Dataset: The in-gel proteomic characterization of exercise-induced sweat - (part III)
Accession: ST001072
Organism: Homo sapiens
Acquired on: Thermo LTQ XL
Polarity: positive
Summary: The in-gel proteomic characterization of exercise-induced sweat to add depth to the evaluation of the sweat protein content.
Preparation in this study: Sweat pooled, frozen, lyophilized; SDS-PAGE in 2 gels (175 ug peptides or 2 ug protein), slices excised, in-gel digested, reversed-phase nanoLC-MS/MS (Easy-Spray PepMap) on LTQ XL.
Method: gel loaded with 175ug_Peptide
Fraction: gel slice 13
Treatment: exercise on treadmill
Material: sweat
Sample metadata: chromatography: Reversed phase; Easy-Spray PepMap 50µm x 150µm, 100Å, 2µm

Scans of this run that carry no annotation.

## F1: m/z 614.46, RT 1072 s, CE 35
373.22/266
468.34/804
486.42/373
499.77/256
554.12/286
572.46/217
576.22/228
578.11/294
595.91/927
596.65/999

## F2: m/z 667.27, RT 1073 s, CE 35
550.06/47
551.09/48
553.26/999
569.29/162
606.85/54
630.92/64
647.59/45
648.98/377
650.37/47
657.57/43

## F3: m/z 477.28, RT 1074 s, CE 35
236.13/810
247.07/652
347.12/329
364.21/240
406.16/445
442.27/821
443.31/257
458.36/219
459.10/999
460.28/516

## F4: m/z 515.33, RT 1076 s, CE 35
175.04/451
224.96/164
242.05/419
257.10/643
274.22/173
341.20/183
480.28/462
481.29/600
497.34/318
498.35/999

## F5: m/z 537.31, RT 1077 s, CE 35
380.76/21
381.39/195
476.57/48
477.32/382
478.30/23
519.29/999
520.32/45

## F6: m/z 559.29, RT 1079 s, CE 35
219.10/34
303.22/33
428.32/35
440.26/151
479.27/49
499.30/999
517.31/89
524.39/26
541.10/100
542.22/52

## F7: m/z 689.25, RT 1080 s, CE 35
515.29/47
553.21/46
569.25/48
575.28/999
591.23/30
628.45/63
629.35/347
671.09/152
672.19/24

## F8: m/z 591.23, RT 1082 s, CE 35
476.82/58
496.95/38
530.72/231
531.33/999
546.25/98
547.26/51
549.26/35
555.00/35
572.55/115
573.48/125

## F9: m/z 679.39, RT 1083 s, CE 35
226.16/186
497.33/240
559.42/202
564.79/246
619.30/332
643.12/360
659.17/392
660.89/380
661.53/412
662.40/999

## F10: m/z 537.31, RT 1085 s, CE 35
381.30/200
477.30/461
478.35/22
519.27/999
520.30/47

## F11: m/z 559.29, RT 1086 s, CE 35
219.10/39
303.29/23
428.32/37
440.27/150
479.26/46
499.31/999
517.31/101
524.29/29
541.21/92
542.37/53

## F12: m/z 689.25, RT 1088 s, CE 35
515.36/46
552.96/28
569.25/58
575.19/999
591.43/36
594.79/26
629.11/376
651.24/23
671.07/153
672.08/34

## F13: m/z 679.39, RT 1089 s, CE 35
226.24/224
497.48/233
559.48/274
565.01/221
619.39/331
643.12/340
659.20/382
660.58/275
661.37/464
662.38/999

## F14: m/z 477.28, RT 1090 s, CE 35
236.12/650
247.06/509
335.31/305
347.26/381
364.28/317
406.23/517
442.30/733
443.33/288
459.07/999
460.20/542

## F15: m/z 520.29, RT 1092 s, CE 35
405.83/27
426.99/21
460.33/26
477.32/999
478.35/168
501.47/98
502.38/90
503.29/53
510.71/27

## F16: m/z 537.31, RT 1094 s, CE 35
381.23/208
477.29/456
478.33/20
519.30/999
520.31/48

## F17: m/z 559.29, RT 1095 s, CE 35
219.14/32
303.22/27
428.35/33
440.22/157
479.29/38
499.29/999
517.30/108
524.33/29
541.15/94
542.17/55

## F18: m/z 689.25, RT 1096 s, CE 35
515.43/34
553.32/39
569.27/70
575.31/999
591.45/31
628.36/68
629.19/324
670.14/27
671.10/159
671.93/27

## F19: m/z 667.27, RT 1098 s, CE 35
550.07/34
553.36/999
567.96/30
569.22/150
572.75/36
607.11/48
629.18/39
631.38/38
648.80/203
649.69/122

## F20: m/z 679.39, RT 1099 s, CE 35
497.38/268
559.38/226
564.84/266
619.34/347
643.10/317
645.35/253
659.22/386
660.54/239
661.32/739
662.46/999

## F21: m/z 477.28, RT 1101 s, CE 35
236.06/684
247.22/405
335.18/295
347.25/258
364.24/264
374.25/155
406.31/511
442.26/646
459.14/999
460.18/446

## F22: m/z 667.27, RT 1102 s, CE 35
531.00/36
553.25/999
569.20/149
572.81/40
631.15/46
632.36/34
648.11/63
649.02/294
650.13/72
657.50/44

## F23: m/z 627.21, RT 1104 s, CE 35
421.26/95
512.85/108
532.79/102
566.25/163
567.24/205
590.44/458
591.29/999
606.36/87
608.23/259
609.17/397

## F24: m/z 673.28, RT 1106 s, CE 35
491.21/108
553.21/144
558.79/177
559.41/999
575.42/82
613.20/880
636.97/104
654.19/124
655.11/663
656.13/129

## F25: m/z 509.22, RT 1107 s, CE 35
268.10/366
395.13/228
414.86/92
424.13/596
437.40/206
438.26/999
490.39/271
491.14/917
492.14/496
499.99/127

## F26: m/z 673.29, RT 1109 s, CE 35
491.34/96
553.32/119
558.62/144
559.35/999
578.76/91
613.29/893
654.21/136
654.85/415
655.48/258
656.47/119

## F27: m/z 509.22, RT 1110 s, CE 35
268.20/145
394.77/176
423.60/159
424.33/563
437.29/107
438.20/798
474.25/119
490.41/264
491.14/999
492.16/524

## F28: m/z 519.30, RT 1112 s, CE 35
404.96/31
424.91/52
425.81/24
477.34/999
483.16/88
500.63/200
501.36/172
502.26/67
509.48/29
510.28/35

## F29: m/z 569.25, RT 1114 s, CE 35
328.14/29
454.86/24
509.21/999
550.30/44
551.30/195

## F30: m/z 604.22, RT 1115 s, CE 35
490.90/184
508.18/351
509.19/122
544.12/999
545.16/294
550.12/184
568.24/477
569.19/749
586.36/322
587.28/500

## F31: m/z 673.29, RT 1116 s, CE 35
491.34/125
537.09/105
553.59/154
558.71/204
559.38/999
575.51/106
613.28/750
654.09/112
655.00/524
656.07/275

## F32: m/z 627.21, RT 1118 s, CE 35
512.74/66
532.87/98
566.47/101
567.46/118
590.15/207
591.24/999
607.65/56
608.40/225
609.35/325
618.12/66

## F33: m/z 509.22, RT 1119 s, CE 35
268.03/161
395.09/204
415.00/93
416.02/74
424.08/693
437.46/105
438.31/722
490.24/172
491.17/999
492.19/435

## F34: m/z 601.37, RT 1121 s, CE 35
370.12/195
431.31/440
486.80/398
506.82/192
541.24/791
565.14/320
566.34/231
581.23/386
582.90/823
583.63/999

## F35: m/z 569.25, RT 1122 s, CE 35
328.12/34
454.96/42
508.61/188
509.32/999
550.43/65
551.36/212

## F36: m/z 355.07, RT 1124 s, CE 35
266.99/999
284.90/141
318.81/21
336.28/33
336.98/192
337.86/41
338.93/31

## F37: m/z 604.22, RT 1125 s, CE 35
490.84/160
508.12/435
509.22/110
544.15/964
545.14/389
549.68/112
568.26/396
569.22/999
586.31/355
587.16/492

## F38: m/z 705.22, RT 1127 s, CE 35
531.12/68
569.02/57
590.68/259
591.33/814
611.25/88
645.20/999
668.70/70
686.09/97
686.89/303
687.66/218

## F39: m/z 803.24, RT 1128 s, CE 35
666.79/84
688.60/161
689.31/999
739.67/135
743.20/89
765.15/88
767.02/182
784.26/244
785.13/627
786.09/228

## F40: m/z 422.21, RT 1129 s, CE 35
252.09/205
294.21/180
308.13/372
309.14/426
336.04/222
337.13/185
376.16/157
403.64/999
404.41/476
405.26/289

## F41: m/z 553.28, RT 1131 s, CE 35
422.22/246
438.42/130
493.24/999
511.30/46
518.18/142
523.38/44
534.62/100
535.56/173
536.33/240
543.99/30

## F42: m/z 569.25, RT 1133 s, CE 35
328.08/25
454.87/39
508.47/143
509.34/999
550.36/50
551.19/161
552.15/22

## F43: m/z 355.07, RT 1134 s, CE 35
261.03/31
266.95/999
284.97/133
336.38/43
337.03/192
338.12/32
339.01/29

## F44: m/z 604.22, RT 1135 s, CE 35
489.81/299
508.18/439
543.42/706
544.23/999
550.04/307
567.34/256
568.19/647
585.18/454
586.22/930
587.35/270

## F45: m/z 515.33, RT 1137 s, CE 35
175.09/439
242.13/404
257.13/560
274.17/162
341.16/186
385.15/126
480.35/427
481.34/600
497.30/292
498.38/999

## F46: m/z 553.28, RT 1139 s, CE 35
422.23/219
438.42/99
458.94/28
493.23/999
511.35/37
518.30/156
523.39/37
534.69/126
535.60/114
536.37/244

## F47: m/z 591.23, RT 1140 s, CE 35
477.06/43
496.73/36
531.21/999
546.15/79
547.27/59
549.26/32
553.17/56
572.21/37
573.12/174
574.09/49

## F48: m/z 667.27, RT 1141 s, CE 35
509.15/34
553.30/999
568.13/29
569.34/126
631.07/47
647.43/33
648.40/70
649.24/311
650.29/37
657.54/39

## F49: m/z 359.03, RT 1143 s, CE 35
264.99/92
269.00/84
270.10/125
314.65/72
323.08/99
327.05/100
340.33/285
340.97/999
350.45/78
358.88/79

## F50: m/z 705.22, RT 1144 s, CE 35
568.91/57
590.71/382
591.38/677
610.86/69
645.16/999
678.59/53
686.23/72
687.14/530
688.30/118
696.21/104

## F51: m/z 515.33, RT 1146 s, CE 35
175.07/451
225.04/134
242.05/411
257.07/656
274.20/167
341.21/170
480.35/457
481.34/572
497.26/278
498.33/999

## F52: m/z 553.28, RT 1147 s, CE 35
397.22/30
422.15/276
425.20/69
438.36/137
493.25/999
511.37/48
518.33/153
534.71/134
535.50/131
536.32/277

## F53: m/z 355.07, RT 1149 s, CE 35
266.98/999
284.88/119
336.89/240
337.92/36
338.98/53

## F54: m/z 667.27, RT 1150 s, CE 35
553.27/999
569.24/162
572.90/39
607.02/29
623.21/30
631.05/68
648.00/30
649.11/310
650.18/44
657.67/75

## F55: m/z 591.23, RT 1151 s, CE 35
496.78/36
531.20/999
546.23/75
547.15/37
553.32/33
555.14/33
572.41/34
573.11/179
573.92/50
581.98/38

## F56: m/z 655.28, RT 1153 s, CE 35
480.36/143
540.73/300
559.35/383
560.69/152
595.27/116
618.86/125
620.13/111
636.45/301
637.33/999
646.12/171

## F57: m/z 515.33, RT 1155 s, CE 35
175.11/477
225.07/141
242.04/462
257.14/648
274.20/187
341.30/194
480.30/489
481.33/651
497.61/358
498.44/999

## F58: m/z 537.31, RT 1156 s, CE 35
381.26/231
476.61/70
477.34/416
478.33/21
518.79/89
519.40/999
520.40/39

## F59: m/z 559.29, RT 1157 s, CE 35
219.09/37
428.36/37
440.27/150
479.36/58
499.31/999
517.35/89
524.36/33
540.72/45
541.38/105
542.40/40

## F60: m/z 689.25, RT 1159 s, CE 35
515.47/36
553.25/43
569.36/56
575.27/999
628.57/55
629.26/311
653.00/37
670.68/112
671.40/198
672.42/46

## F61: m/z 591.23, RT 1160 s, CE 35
477.04/36
496.93/47
531.17/999
546.36/77
547.26/32
553.27/63
554.51/43
572.18/43
573.11/217
573.90/40

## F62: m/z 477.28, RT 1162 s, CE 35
236.12/629
247.12/378
347.40/259
364.15/218
382.95/346
406.32/478
442.38/402
458.38/208
459.07/999
460.19/519

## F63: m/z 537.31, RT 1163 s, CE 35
381.24/206
476.43/44
477.34/399
519.35/999
520.39/51

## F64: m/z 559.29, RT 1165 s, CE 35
219.13/30
428.20/32
440.25/143
464.84/30
479.30/60
499.30/999
517.31/88
524.25/32
541.17/134
542.27/48

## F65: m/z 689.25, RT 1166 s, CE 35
515.23/75
553.42/54
569.27/57
574.79/118
575.41/999
629.19/428
653.02/48
670.26/49
671.12/321
672.12/63

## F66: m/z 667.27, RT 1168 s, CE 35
549.97/44
553.22/999
569.30/125
631.39/45
632.47/47
647.24/47
648.21/55
648.97/259
649.86/135
657.73/55

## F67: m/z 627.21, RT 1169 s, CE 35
532.83/75
566.07/83
567.29/111
589.59/71
590.40/231
591.34/999
608.34/227
609.11/261
609.78/131
617.86/147

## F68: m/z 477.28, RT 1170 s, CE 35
236.11/596
247.02/398
347.27/288
362.95/235
382.94/269
406.18/461
442.26/532
458.29/253
459.14/999
460.17/440

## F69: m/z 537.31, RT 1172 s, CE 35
381.25/212
477.34/443
478.33/20
519.29/999
520.27/49

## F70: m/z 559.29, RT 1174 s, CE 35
219.10/36
303.21/36
428.28/34
440.23/139
479.45/53
499.31/999
517.32/85
539.31/38
541.30/165
542.35/49

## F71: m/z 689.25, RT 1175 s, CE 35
553.19/67
569.38/67
574.87/250
575.51/999
591.24/60
629.13/484
653.51/62
670.35/67
671.16/312
672.11/119

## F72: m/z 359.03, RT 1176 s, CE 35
264.94/66
269.94/51
279.02/43
322.95/64
327.00/45
329.34/31
339.03/37
340.92/999
342.03/73
358.71/69

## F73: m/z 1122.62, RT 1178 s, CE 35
647.10/189
664.45/332
843.39/281
861.51/544
879.58/832
1007.59/260
1086.43/211
1087.60/297
1104.12/588
1105.36/999

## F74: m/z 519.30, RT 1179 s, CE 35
404.93/91
424.86/104
477.33/999
483.27/107
499.97/70
500.84/422
501.55/340
502.39/78
509.15/121
509.92/115

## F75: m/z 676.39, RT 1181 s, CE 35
502.28/250
512.22/218
561.56/222
562.28/208
640.01/292
657.78/708
658.52/999
659.43/405
660.52/201
667.10/241

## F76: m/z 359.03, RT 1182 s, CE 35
264.93/63
268.87/95
270.12/73
323.01/102
329.23/69
340.36/199
340.98/999
341.98/70
350.24/56
358.73/126

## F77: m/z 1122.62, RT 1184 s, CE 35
664.41/425
861.55/388
862.61/177
879.53/548
1086.93/205
1092.64/194
1096.10/180
1103.50/260
1104.60/924
1105.62/999

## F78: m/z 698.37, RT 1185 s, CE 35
552.44/98
570.34/999
583.83/102
638.11/46
662.08/87
668.56/40
679.73/201
680.53/303
681.55/61
689.52/70

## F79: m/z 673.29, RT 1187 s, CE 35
558.78/288
559.41/999
578.81/125
613.18/680
636.97/139
638.12/150
654.59/502
655.34/742
656.15/327
664.08/153

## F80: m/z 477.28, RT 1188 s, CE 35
236.19/393
247.13/414
335.20/178
364.21/190
382.90/261
383.92/144
406.38/296
442.33/331
458.94/999
460.06/478

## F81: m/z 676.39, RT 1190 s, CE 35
258.21/141
276.23/137
389.24/157
502.31/265
512.30/130
562.08/323
616.32/150
657.75/414
658.59/999
659.60/177

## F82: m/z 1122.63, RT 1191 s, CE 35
646.33/158
664.44/408
733.32/130
843.62/148
879.57/438
1008.41/163
1086.39/142
1087.35/119
1104.47/811
1105.64/999

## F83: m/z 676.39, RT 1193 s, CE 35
270.17/119
389.34/162
494.27/117
502.41/142
530.24/115
561.84/175
616.29/116
657.45/212
658.45/999
659.66/153

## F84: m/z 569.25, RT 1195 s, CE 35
454.90/60
474.89/29
508.72/230
509.33/999
525.10/24
532.95/31
539.26/45
551.04/268
551.95/83
559.58/28

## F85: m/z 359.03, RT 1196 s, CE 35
265.05/54
269.10/95
270.08/68
323.12/49
327.05/48
339.15/75
340.89/999
341.92/81
349.92/89
358.79/79

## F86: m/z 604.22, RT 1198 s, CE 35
508.43/302
510.71/190
544.22/831
545.33/218
550.05/205
568.22/342
569.25/999
586.39/518
587.23/682
588.30/269

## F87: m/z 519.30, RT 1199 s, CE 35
404.78/84
424.79/124
475.07/104
477.30/999
483.20/132
498.95/92
500.33/163
501.00/697
501.93/257
509.94/230

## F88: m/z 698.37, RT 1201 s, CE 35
552.33/109
570.26/999
583.93/66
604.81/51
662.09/87
668.39/65
679.69/183
680.57/290
681.50/73
688.35/53

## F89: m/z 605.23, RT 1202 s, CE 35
491.01/232
508.25/211
544.12/681
545.15/222
568.34/407
569.30/999
586.18/272
586.85/592
587.53/440
595.50/185

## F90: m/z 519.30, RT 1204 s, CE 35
404.82/118
424.96/184
425.97/118
475.03/140
477.36/999
482.98/146
500.19/127
501.26/996
509.18/106
509.90/118

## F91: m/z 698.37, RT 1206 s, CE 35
552.38/88
570.29/999
603.97/34
638.24/34
661.97/85
679.04/87
679.66/84
680.38/340
681.30/79
689.14/55

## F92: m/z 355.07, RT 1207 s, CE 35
267.03/999
284.94/125
336.86/237
338.03/30
339.20/27
346.25/21

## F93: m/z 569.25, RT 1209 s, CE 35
454.79/69
474.86/37
509.21/999
532.56/24
533.17/27
539.41/31
550.27/54
551.13/241
552.04/83
560.59/33

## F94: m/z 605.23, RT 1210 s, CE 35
490.74/257
508.21/233
544.15/602
545.04/155
568.15/331
569.18/999
586.70/884
587.53/588
588.48/214
595.73/207

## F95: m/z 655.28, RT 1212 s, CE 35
540.87/313
559.39/512
560.86/183
619.25/150
620.22/254
636.62/598
637.38/999
638.39/153
645.58/208
646.43/189

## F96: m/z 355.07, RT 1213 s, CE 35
266.97/999
269.04/30
284.84/153
310.54/36
327.13/21
336.90/207
337.92/33
339.13/48
354.72/21

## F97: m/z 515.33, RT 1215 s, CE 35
175.03/473
242.13/376
257.10/612
274.18/147
341.13/163
368.14/103
480.33/440
481.34/530
497.32/369
498.36/999

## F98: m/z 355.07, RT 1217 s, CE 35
267.02/999
284.78/143
334.94/25
336.35/60
337.05/221
337.94/24
339.14/46

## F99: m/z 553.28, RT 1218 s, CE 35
422.30/225
425.29/139
438.47/171
458.88/64
493.29/999
516.88/66
518.17/179
534.95/456
536.23/337
543.60/77

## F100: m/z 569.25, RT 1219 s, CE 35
454.91/49
509.15/999
532.65/32
533.26/27
539.31/41
548.82/26
550.72/195
551.56/232
560.09/42
560.79/31

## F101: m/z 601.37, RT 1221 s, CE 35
370.36/251
431.32/448
486.87/451
564.64/268
566.23/215
581.26/236
582.46/364
583.08/638
583.85/999
592.62/338

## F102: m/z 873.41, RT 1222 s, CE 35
758.62/171
759.42/148
815.91/108
837.26/182
838.52/193
839.54/239
854.76/603
855.57/986
856.53/999
857.63/341

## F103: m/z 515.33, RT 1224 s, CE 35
175.15/431
242.21/330
256.63/109
257.26/490
274.21/153
341.21/177
480.35/420
481.34/559
497.17/479
498.35/999

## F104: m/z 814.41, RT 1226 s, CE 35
496.40/28
513.46/999
628.36/36
699.95/44
778.06/21
788.16/21
795.84/44
796.46/103
797.40/40

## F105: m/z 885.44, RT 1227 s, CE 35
496.49/40
513.38/999
628.48/25
771.03/53
849.12/41
850.19/20
866.89/193
867.58/73
868.37/58
869.64/27

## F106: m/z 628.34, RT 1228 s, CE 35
513.35/999
533.70/22
534.68/26
581.80/20
591.52/74
592.33/75
608.82/46
609.67/158
610.71/189
618.95/73

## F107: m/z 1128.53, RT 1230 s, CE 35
513.39/999
999.59/57
1014.01/42
1092.67/42
1099.47/47
1105.34/51
1106.58/45
1109.84/138
1110.58/868
1111.65/86

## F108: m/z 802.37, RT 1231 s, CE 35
688.15/185
765.75/94
766.53/130
767.68/85
768.49/117
775.84/92
783.41/267
784.42/999
785.46/728
786.52/192

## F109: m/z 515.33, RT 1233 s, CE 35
175.04/480
225.13/138
242.10/420
257.16/571
274.16/158
341.15/168
480.34/425
481.41/568
497.33/619
498.36/999

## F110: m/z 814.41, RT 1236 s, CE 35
496.41/21
513.35/999
628.49/36
699.97/53
778.46/24
795.98/88
796.77/80
797.55/29

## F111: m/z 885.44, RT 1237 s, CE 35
513.32/999
628.54/35
770.88/73
848.64/24
849.49/34
858.30/30
866.32/53
867.21/195
868.33/109
869.59/62

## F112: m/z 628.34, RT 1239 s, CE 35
513.40/999
569.53/23
590.09/25
591.33/70
592.27/92
608.61/29
609.39/41
610.07/182
611.05/64
618.87/28

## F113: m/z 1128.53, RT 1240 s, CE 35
513.39/999
1013.64/110
1051.64/71
1085.04/53
1092.67/57
1093.53/60
1095.60/40
1110.07/189
1110.70/756
1111.70/86

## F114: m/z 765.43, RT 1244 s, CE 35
341.17/138
507.27/209
650.80/325
729.23/424
730.45/200
731.56/203
745.19/133
746.96/638
747.71/999
748.55/328

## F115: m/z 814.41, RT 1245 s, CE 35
513.37/999
628.45/33
699.85/57
778.13/37
795.44/30
796.27/113
797.17/76
798.37/31

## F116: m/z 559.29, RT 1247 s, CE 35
440.26/154
444.93/98
464.92/64
499.31/999
517.28/94
522.92/65
539.17/63
540.40/82
541.10/262
541.95/216

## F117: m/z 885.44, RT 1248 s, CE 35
513.44/999
749.02/34
770.74/63
848.05/31
849.10/38
865.30/33
866.55/89
867.39/193
868.30/66
869.46/63

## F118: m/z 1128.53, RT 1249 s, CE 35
513.38/999
1054.85/57
1063.77/41
1074.35/34
1092.30/37
1093.67/39
1106.22/56
1109.74/223
1110.59/911
1111.70/54
